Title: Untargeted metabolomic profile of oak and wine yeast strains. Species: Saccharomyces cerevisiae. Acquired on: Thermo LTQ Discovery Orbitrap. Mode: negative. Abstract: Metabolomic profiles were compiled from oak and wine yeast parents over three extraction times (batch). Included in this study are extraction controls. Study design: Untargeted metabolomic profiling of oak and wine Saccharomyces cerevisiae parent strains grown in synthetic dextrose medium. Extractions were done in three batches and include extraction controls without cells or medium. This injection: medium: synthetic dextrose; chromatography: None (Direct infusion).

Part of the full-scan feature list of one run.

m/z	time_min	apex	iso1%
163.783	0.04	7.5e4	-
72.808	0.04	7.5e4	-
163.779	0.04	5.9e4	-
72.794	0.04	5.6e4	-
655.164	0.05	3.1e5	-
163.796	0.05	7.6e4	-
72.797	0.05	6.1e4	-
72.807	0.05	6.1e4	-
72.803	0.05	5.2e4	-
163.813	0.06	1.1e5	-
163.835	0.06	1.0e5	-
72.798	0.06	7.4e4	-
72.811	0.06	5.5e4	-
163.803	0.06	5.3e4	-
655.335	0.06	5.5e5	-
655.134	0.06	2.4e5	-
655.091	0.06	2.3e5	-
655.011	0.06	2.0e5	-
72.816	0.06	7.2e4	-
163.828	0.06	7.1e4	-
163.769	0.06	6.6e4	-
419.494	0.06	3.5e4	-
96.960	0.07	1.4e6	-
654.989	0.07	4.6e5	-
163.765	0.07	1.2e5	-
654.622	0.07	9.9e4	-
654.692	0.07	9.2e4	-
163.819	0.07	7.8e4	-
72.786	0.07	7.4e4	-
72.779	0.07	6.7e4	-
163.745	0.07	6.2e4	-
72.781	0.07	5.4e4	-
72.792	0.07	5.2e4	-
72.772	0.07	5.0e4	-
72.774	0.07	4.8e4	-
163.805	0.07	4.8e4	-
72.789	0.07	4.7e4	-
72.790	0.07	4.5e4	-
163.721	0.07	4.3e4	-
72.783	0.07	4.3e4	-
72.800	0.07	4.0e4	-
72.776	0.07	2.9e4	-
72.785	0.07	2.6e4	-
655.172	0.08	3.4e5	-
338.989	0.08	1.1e5	-
163.809	0.08	8.6e4	-
163.842	0.08	7.2e4	-
72.805	0.08	5.9e4	-
72.822	0.08	5.6e4	-
72.809	0.08	4.7e4	-
72.788	0.08	4.6e4	-
72.785	0.08	3.8e4	-
679.529	0.08	3.8e4	-
72.792	0.08	3.5e4	-
655.383	0.09	3.6e5	-
259.022	0.09	1.1e5	-
677.497	0.09	7.4e4	-
72.813	0.09	6.5e4	-
194.947	0.09	4.3e4	-
655.320	0.10	3.3e5	-
655.077	0.10	1.5e5	-
163.832	0.10	9.4e4	-
163.823	0.10	8.5e4	-
163.791	0.10	8.0e4	-
163.867	0.10	7.2e4	-
326.623	0.10	3.3e4	-
81.643	0.10	2.9e4	-
655.366	0.10	3.7e5	83
402.232	0.10	5.2e4	-
195.683	0.10	5.1e4	-
332.848	0.10	3.2e4	-
96.960	0.11	9.9e6	-
330.851	0.11	2.9e5	-
655.601	0.11	2.4e5	108
196.923	0.11	2.0e5	-
171.139	0.11	1.3e5	-
163.923	0.11	8.9e4	-
234.883	0.11	8.5e4	-
163.899	0.11	8.1e4	-
97.960	0.11	7.6e4	-
81.953	0.11	4.7e4	-
310.012	0.11	3.6e4	-
441.252	0.11	3.6e4	-
96.960	0.12	1.2e7	-
194.928	0.12	2.8e6	-
227.202	0.12	1.4e6	12
655.718	0.12	3.7e5	80
655.561	0.12	3.1e5	-
281.249	0.12	1.7e5	-
293.179	0.12	1.7e5	-
78.959	0.12	1.4e5	-
309.174	0.12	1.2e5	-
143.035	0.12	1.1e5	-
353.200	0.12	1.0e5	-
163.963	0.12	8.5e4	-
163.932	0.12	8.0e4	-
163.941	0.12	7.4e4	-
163.929	0.12	6.2e4	-
299.259	0.12	3.9e4	-
79.958	0.13	1.1e6	-
265.148	0.13	8.2e5	11
98.956	0.13	4.9e5	-
216.910	0.13	3.6e5	-
655.789	0.13	3.0e5	-
71.014	0.13	2.1e5	-
325.184	0.13	1.2e5	-
446.258	0.13	1.1e5	-
420.242	0.13	1.1e5	-
102.056	0.13	9.6e4	-
98.965	0.13	8.2e4	-
72.875	0.13	6.4e4	-
397.227	0.13	6.1e4	-
488.755	0.13	4.2e4	-
392.211	0.13	4.1e4	-
326.564	0.14	2.0e5	-
199.171	0.14	1.3e5	-
59.014	0.14	1.3e5	-
163.969	0.14	1.2e5	-
163.945	0.14	1.0e5	-
163.936	0.14	8.1e4	-
72.873	0.14	7.2e4	-
72.861	0.14	5.4e4	-
72.866	0.14	5.2e4	-
428.818	0.14	4.3e4	-
72.884	0.14	4.1e4	-
354.830	0.14	2.5e4	-
89.025	0.14	4.1e5	-
311.169	0.14	1.7e5	23
428.248	0.14	6.4e4	-
655.534	0.15	3.2e5	-
655.229	0.15	1.6e5	-
271.228	0.15	1.2e5	-
352.833	0.15	1.1e5	-
297.153	0.15	8.7e4	-
370.804	0.15	8.2e4	-
466.774	0.15	8.1e4	-
253.217	0.15	6.7e4	-
72.862	0.15	6.1e4	-
130.088	0.15	4.7e4	-
88.041	0.15	4.0e4	-
218.905	0.15	3.9e4	-
655.960	0.16	3.6e5	-
656.054	0.16	3.5e5	-
656.095	0.16	2.3e5	-
87.009	0.16	8.3e4	-
163.976	0.16	7.7e4	-
163.990	0.16	7.1e4	-
164.012	0.16	6.2e4	-
72.880	0.16	5.7e4	-
164.030	0.16	5.6e4	-
72.893	0.16	5.5e4	-
506.726	0.16	3.6e4	-
368.807	0.17	4.3e5	-
655.742	0.17	4.0e5	-
655.880	0.17	3.8e5	-
656.164	0.17	9.9e4	-
326.591	0.17	8.9e4	-
96.958	0.17	8.7e4	-
163.966	0.17	8.7e4	-
163.953	0.17	8.6e4	-
163.958	0.17	8.0e4	-
72.871	0.17	7.0e4	-
131.035	0.17	5.7e4	-
72.886	0.17	5.6e4	-
299.202	0.17	4.8e4	-
196.932	0.17	4.6e4	-
339.200	0.17	3.4e4	-
232.883	0.18	2.4e6	-
655.914	0.18	3.0e5	-
91.040	0.18	2.3e5	-
119.035	0.18	1.6e5	-
234.878	0.18	1.4e5	-
504.729	0.18	1.2e5	-
72.872	0.18	9.7e4	-
164.000	0.18	9.1e4	-
656.232	0.18	6.7e4	-
163.996	0.18	6.7e4	-
163.985	0.18	6.2e4	-
72.877	0.18	5.9e4	-
272.056	0.18	5.3e4	-
72.878	0.18	4.8e4	-
72.870	0.18	4.6e4	-
72.891	0.18	4.5e4	-
72.868	0.18	4.2e4	-
72.889	0.18	4.0e4	-
59.014	0.18	1.5e5	-
72.820	0.18	6.5e4	-
280.985	0.18	4.7e4	-
72.882	0.18	3.9e4	-
775.464	0.18	3.3e4	-
72.803	0.18	2.8e4	-
75.009	0.18	2.0e4	-
163.895	0.19	9.7e4	-
72.841	0.19	6.8e4	-
163.911	0.19	6.7e4	-
233.883	0.19	3.7e4	-
655.778	0.20	2.8e5	-
326.581	0.20	2.1e5	-
163.907	0.20	9.0e4	-
72.848	0.20	7.3e4	-
